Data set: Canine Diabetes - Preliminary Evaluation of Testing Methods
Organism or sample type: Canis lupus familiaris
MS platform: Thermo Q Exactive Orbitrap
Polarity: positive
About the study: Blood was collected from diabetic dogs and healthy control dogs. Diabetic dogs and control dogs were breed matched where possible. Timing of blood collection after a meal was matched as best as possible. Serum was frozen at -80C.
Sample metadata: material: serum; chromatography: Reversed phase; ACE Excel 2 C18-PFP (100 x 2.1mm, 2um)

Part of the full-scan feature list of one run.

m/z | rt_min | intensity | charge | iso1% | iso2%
169.122 | 11.62 | 1.5e5 | - | - | -
313.236 | 11.65 | 7.9e5 | 1 | 20 | -
348.274 | 11.65 | 1.8e5 | - | - | -
214.600 | 11.65 | 1.3e5 | - | - | -
213.600 | 11.65 | 1.1e5 | - | - | -
255.158 | 11.65 | 8.9e4 | - | - | -
226.127 | 11.66 | 2.5e5 | 2 | 21 | -
470.368 | 11.66 | 2.4e5 | 1 | 26 | -
522.374 | 11.66 | 2.3e5 | 2 | 53 | -
225.148 | 11.66 | 1.9e5 | - | - | -
185.116 | 11.66 | 1.2e5 | - | - | -
748.542 | 11.66 | 1.2e5 | 1 | 38 | -
353.156 | 11.67 | 5.5e5 | 1 | 17 | -
113.059 | 11.67 | 3.1e5 | - | - | -
540.365 | 11.69 | 2.9e5 | 1 | 33 | -
104.107 | 11.69 | 1.9e5 | - | - | -
704.516 | 11.69 | 1.7e5 | 1 | 32 | -
89.008 | 11.70 | 2.6e5 | - | - | -
500.360 | 11.70 | 2.6e5 | 2 | 53 | -
491.847 | 11.70 | 1.1e5 | 2 | 53 | -
102.006 | 11.73 | 2.1e5 | - | - | -
617.430 | 11.74 | 1.4e5 | 2 | 70 | -
478.348 | 11.76 | 3.3e5 | 2 | 50 | -
660.489 | 11.76 | 2.0e5 | 1 | 30 | -
447.310 | 11.76 | 1.7e5 | - | - | -
469.834 | 11.76 | 1.4e5 | 2 | 50 | -
639.447 | 11.76 | 1.0e5 | - | - | -
319.189 | 11.76 | 9.2e4 | - | - | -
89.507 | 11.77 | 8.3e5 | - | - | -
102.061 | 11.77 | 2.2e5 | - | - | -
213.148 | 11.77 | 1.7e5 | - | - | -
447.821 | 11.77 | 1.1e5 | 2 | 80 | -
480.825 | 11.77 | 8.5e4 | - | - | -
304.175 | 11.80 | 7.0e5 | 1 | 14 | -
113.059 | 11.80 | 4.7e5 | - | - | -
837.256 | 11.80 | 8.6e4 | - | - | -
111.055 | 11.80 | 8.3e4 | - | - | -
456.334 | 11.81 | 3.3e5 | 2 | 56 | -
595.421 | 11.81 | 1.9e5 | 2 | 65 | -
458.812 | 11.81 | 7.6e4 | 2 | 63 | -
573.406 | 11.84 | 2.3e5 | 1 | 24 | -
616.462 | 11.84 | 2.2e5 | 1 | 24 | -
426.341 | 11.84 | 1.8e5 | 1 | 21 | -
185.153 | 11.84 | 1.3e5 | - | - | -
110.989 | 11.84 | 9.3e4 | - | - | -
425.808 | 11.85 | 1.4e5 | 2 | 53 | -
436.799 | 11.85 | 9.3e4 | 2 | 64 | -
313.237 | 11.85 | 8.0e4 | - | - | -
209.153 | 11.86 | 1.9e5 | - | - | -
89.507 | 11.87 | 8.2e5 | - | - | -
434.321 | 11.87 | 4.0e5 | 2 | 43 | -
573.909 | 11.87 | 1.3e5 | - | - | -
542.881 | 11.87 | 1.0e5 | - | - | -
564.894 | 11.87 | 9.6e4 | - | - | -
214.089 | 11.89 | 2.7e5 | - | - | -
102.065 | 11.89 | 7.8e4 | - | - | -
482.368 | 11.90 | 3.8e5 | 1 | 27 | -
89.008 | 11.90 | 2.7e5 | - | - | -
403.794 | 11.90 | 1.3e5 | 2 | 56 | -
264.193 | 11.90 | 1.1e5 | - | - | -
223.169 | 11.90 | 9.0e4 | - | - | -
465.342 | 11.90 | 7.6e4 | - | - | -
529.381 | 11.92 | 3.6e5 | 2 | 61 | -
412.308 | 11.92 | 3.2e5 | 2 | 45 | -
551.394 | 11.92 | 2.9e5 | 2 | 57 | -
806.582 | 11.92 | 1.4e5 | - | - | -
668.468 | 11.92 | 1.3e5 | 2 | 81 | -
414.785 | 11.92 | 1.1e5 | 2 | 41 | -
690.480 | 11.92 | 8.8e4 | 2 | 88 | -
572.436 | 11.93 | 2.6e5 | - | - | -
520.868 | 11.93 | 1.3e5 | 2 | 54 | -
367.331 | 11.93 | 1.1e5 | - | - | -
531.859 | 11.93 | 1.0e5 | - | - | -
177.127 | 11.93 | 9.2e4 | - | - | -
113.070 | 11.93 | 8.9e4 | - | - | -
242.211 | 11.95 | 9.2e4 | - | - | -
169.158 | 11.96 | 2.1e5 | - | - | -
70.012 | 11.97 | 3.3e5 | - | - | -
646.454 | 11.97 | 1.8e5 | 2 | 67 | -
92.503 | 11.97 | 8.8e4 | - | - | -
529.705 | 11.97 | 7.4e4 | - | - | -
615.929 | 11.97 | 7.3e4 | - | - | -
762.556 | 11.99 | 2.0e5 | 1 | 36 | -
507.368 | 12.00 | 4.0e5 | 2 | 60 | -
89.008 | 12.00 | 2.7e5 | - | - | -
498.855 | 12.00 | 1.7e5 | 2 | 51 | -
490.342 | 12.00 | 7.5e4 | 2 | 62 | -
89.507 | 12.01 | 8.4e5 | - | - | -
487.833 | 12.01 | 1.5e5 | - | - | -
509.846 | 12.01 | 1.1e5 | - | - | -
477.343 | 12.01 | 8.9e4 | - | - | -
255.158 | 12.01 | 8.0e4 | - | - | -
500.688 | 12.01 | 7.4e4 | - | - | -
602.428 | 12.03 | 2.3e5 | 2 | 78 | -
624.442 | 12.03 | 2.0e5 | 2 | 78 | -
485.355 | 12.06 | 4.7e5 | 2 | 51 | -
528.410 | 12.06 | 2.6e5 | 1 | 18 | -
718.530 | 12.06 | 2.3e5 | 1 | 27 | -
296.255 | 12.06 | 2.1e5 | - | - | -
102.006 | 12.06 | 1.8e5 | - | - | -
